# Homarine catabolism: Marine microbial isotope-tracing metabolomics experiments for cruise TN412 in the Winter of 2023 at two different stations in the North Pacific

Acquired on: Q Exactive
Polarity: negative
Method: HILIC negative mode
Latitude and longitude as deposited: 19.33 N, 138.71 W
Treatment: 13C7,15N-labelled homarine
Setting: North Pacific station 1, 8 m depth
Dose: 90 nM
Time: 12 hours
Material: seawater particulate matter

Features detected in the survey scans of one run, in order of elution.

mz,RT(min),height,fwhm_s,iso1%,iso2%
113.035,22.26,3.1e5,21,-,-
177.078,22.26,3.0e5,21,-,-
144.056,22.26,2.9e5,21,-,-
187.062,22.26,2.8e5,21,-,-
202.073,22.26,2.7e5,21,-,-
135.055,22.26,2.7e5,21,-,-
135.030,22.26,2.6e5,15,-,-
139.050,22.26,2.4e5,21,-,-
76.003,22.26,2.2e5,25,-,-
94.004,22.26,2.2e5,25,-,-
134.071,22.26,2.1e5,17,-,-
161.083,22.26,2.0e5,15,-,-
137.046,22.26,1.9e5,16,-,-
191.057,22.26,1.8e5,23,-,-
193.073,22.26,1.8e5,19,-,-
104.024,22.26,1.8e5,21,-,-
79.029,22.26,1.5e5,25,-,-
162.030,22.26,1.5e5,11,-,-
110.024,22.26,1.4e5,20,-,-
191.093,22.26,1.4e5,6,-,-
164.082,22.26,1.4e5,16,-,-
94.040,22.26,1.4e5,9,-,-
151.062,22.26,1.4e5,19,-,-
97.003,22.26,1.3e5,28,-,-
185.083,22.26,1.2e5,20,-,-
117.045,22.26,1.2e5,21,-,-
210.078,22.26,1.2e5,20,-,-
174.078,22.26,1.2e5,23,-,-
123.030,22.26,1.1e5,13,-,-
153.030,22.26,1.0e5,19,-,-
203.057,22.26,9.1e4,21,-,-
178.073,22.26,8.9e4,13,-,-
190.062,22.26,8.3e4,22,-,-
206.068,22.26,7.6e4,22,-,-
112.003,22.26,7.5e4,14,-,-
188.094,22.26,7.4e4,31,-,-
80.000,22.26,7.4e4,9,-,-
167.046,22.26,5.7e4,22,-,-
100.998,22.26,5.1e4,20,-,-
186.067,22.26,4.5e4,27,-,-
170.056,22.26,4.3e4,9,-,-
76.990,22.29,3.9e5,8,-,-
192.077,22.29,7.0e4,21,-,-
242.105,22.29,5.5e4,18,-,-
136.014,22.29,5.5e4,25,-,-
246.100,22.29,5.5e4,11,-,-
194.057,22.29,5.3e4,21,-,-
215.069,22.29,5.0e4,6,-,-
83.993,22.29,4.6e4,38,-,-
109.051,22.29,4.6e4,10,-,-
165.041,22.32,8.5e4,28,-,-
211.074,22.32,6.6e4,21,-,-
149.071,22.32,4.4e4,21,-,-
61.009,22.32,4.1e4,8,-,-
210.059,22.33,1.2e5,22,-,-
93.028,22.33,6.2e4,25,-,-
157.011,22.33,4.7e4,13,-,-
129.055,22.36,5.2e4,11,-,-
221.445,22.36,4.6e4,15,-,-
112.998,22.36,4.6e4,12,-,-
147.056,22.38,1.1e5,22,-,-
61.004,22.38,1.1e5,21,-,-
96.032,22.38,5.9e4,16,-,-
93.019,22.38,5.2e4,24,-,-
96.027,22.38,4.5e4,21,-,-
162.067,22.40,4.5e5,21,-,-
111.055,22.40,3.9e5,22,-,-
120.019,22.40,2.8e5,21,-,-
94.029,22.40,2.7e5,21,-,-
172.062,22.40,2.6e5,21,-,-
108.056,22.40,2.5e5,21,-,-
84.019,22.40,2.1e5,21,-,-
138.030,22.40,2.1e5,21,-,-
117.020,22.40,1.9e5,20,-,-
134.071,22.40,1.8e5,4,-,-
190.073,22.40,1.8e5,6,-,-
201.078,22.40,1.6e5,5,-,-
108.039,22.40,1.6e5,20,-,-
158.046,22.40,1.5e5,22,-,-
174.067,22.40,1.5e5,25,-,-
156.056,22.40,1.4e5,21,-,-
143.035,22.40,1.3e5,6,-,-
147.030,22.40,1.3e5,26,-,-
184.062,22.40,1.3e5,7,-,-
203.094,22.40,1.2e5,22,-,-
133.059,22.40,1.2e5,24,-,-
165.078,22.40,1.2e5,6,-,-
200.094,22.40,1.2e5,22,-,-
126.030,22.40,1.2e5,21,-,-
158.072,22.40,1.1e5,22,-,-
85.040,22.40,1.1e5,24,-,-
172.051,22.40,9.4e4,6,-,-
158.035,22.40,9.3e4,25,-,-
146.046,22.40,7.8e4,5,-,-
181.073,22.40,7.1e4,21,-,-
96.044,22.40,7.0e4,28,-,-
218.105,22.40,6.9e4,6,-,-
144.019,22.40,6.8e4,32,-,-
103.029,22.40,6.6e4,18,-,-
244.084,22.40,6.6e4,25,-,-
